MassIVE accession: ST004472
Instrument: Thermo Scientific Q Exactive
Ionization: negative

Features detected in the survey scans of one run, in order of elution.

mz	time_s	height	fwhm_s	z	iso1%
104.062	733	3.9e5	14	-	-
370.930	733	2.4e5	15	-	-
99.027	733	1.9e5	18	-	-
377.138	733	1.8e5	24	-	-
350.155	733	1.3e5	17	-	-
221.154	733	1.2e5	17	-	-
378.909	733	1.0e5	26	-	-
113.024	733	9.9e4	29	-	-
256.236	733	9.0e4	10	-	-
71.013	733	8.8e4	14	-	-
275.108	733	8.2e4	15	-	-
265.002	733	7.9e4	8	-	-
402.161	733	7.5e4	22	-	-
116.031	733	7.4e4	7	-	-
316.116	733	7.2e4	14	-	-
309.132	735	4.3e5	18	-	-
186.077	735	3.2e5	19	-	-
371.386	735	2.3e5	15	-	-
430.177	735	1.7e5	14	-	-
219.046	735	1.7e5	28	-	-
239.077	735	1.5e5	19	-	-
365.139	735	1.2e5	14	-	-
343.074	735	9.2e4	21	-	-
147.048	735	7.3e4	17	-	-
120.057	736	4.4e5	19	-	-
117.033	736	3.8e5	19	-	-
77.015	736	3.7e5	11	-	-
105.072	736	3.2e5	15	-	-
267.079	736	3.1e5	35	-	-
564.224	736	2.1e5	19	-	-
151.059	736	1.9e5	18	-	-
232.076	736	1.8e5	22	-	-
121.032	736	1.7e5	25	-	-
453.162	736	1.5e5	26	-	-
214.072	736	1.5e5	14	-	-
165.059	736	1.5e5	10	-	-
130.041	736	1.4e5	10	-	-
317.117	736	1.4e5	18	-	-
287.089	736	1.1e5	10	-	-
138.056	736	9.9e4	7	-	-
156.066	736	9.9e4	15	-	-
270.092	736	9.6e4	15	-	-
563.229	736	7.5e4	19	-	-
161.045	736	7.5e4	14	-	-
134.036	736	7.3e4	52	-	-
154.122	736	7.0e4	13	-	-
196.025	736	6.5e4	14	-	-
230.078	736	6.5e4	17	-	-
283.053	736	6.5e4	7	-	-
353.149	736	6.3e4	11	-	-
203.990	736	3.9e4	24	-	-
74.003	738	4.3e5	14	-	-
220.949	738	3.5e5	22	-	-
167.135	738	3.2e5	18	-	-
118.001	738	3.1e5	18	-	-
166.997	738	2.5e5	14	-	-
105.004	738	2.2e5	14	-	-
149.113	738	2.0e5	11	-	-
371.390	738	1.7e5	11	-	-
148.997	738	1.6e5	6	-	-
211.072	738	1.5e5	24	-	-
152.055	738	1.4e5	19	-	-
401.115	738	1.4e5	8	-	-
248.197	738	1.3e5	23	-	-
136.102	738	9.0e4	13	-	-
182.066	738	8.2e4	10	-	-
108.029	738	7.7e4	23	-	-
181.054	738	6.4e4	33	-	-
433.159	738	6.2e4	22	-	-
170.082	738	6.1e4	15	-	-
103.031	738	5.7e4	18	-	-
143.035	738	5.6e4	14	-	-
343.065	739	1.8e5	28	-	-
183.994	739	1.7e5	6	-	-
203.868	739	1.1e5	31	-	-
91.003	739	6.8e4	10	-	-
480.262	739	6.6e4	17	-	-
150.056	739	5.9e4	28	-	-
395.104	739	4.9e4	18	-	-
183.060	740	2.6e5	26	-	-
137.027	740	8.3e4	24	-	-
109.040	740	6.5e4	8	-	-
221.800	740	5.5e4	7	-	-
266.075	740	4.5e4	27	-	-
212.067	742	2.8e5	21	-	-
165.019	742	2.7e5	10	-	-
152.046	742	1.4e5	27	-	-
243.081	742	1.3e5	28	-	-
379.380	742	1.1e5	21	-	-
106.041	742	9.0e4	6	-	-
168.041	742	8.1e4	21	-	-
400.155	742	8.0e4	8	-	-
136.863	742	6.7e4	24	-	-
74.015	742	5.4e4	32	-	-
157.050	742	5.1e4	78	-	-
182.057	742	4.0e4	11	-	-
221.159	743	2.9e5	18	-	-
185.154	743	1.7e5	34	-	-
158.939	743	1.3e5	17	-	-
262.123	743	1.2e5	11	-	-
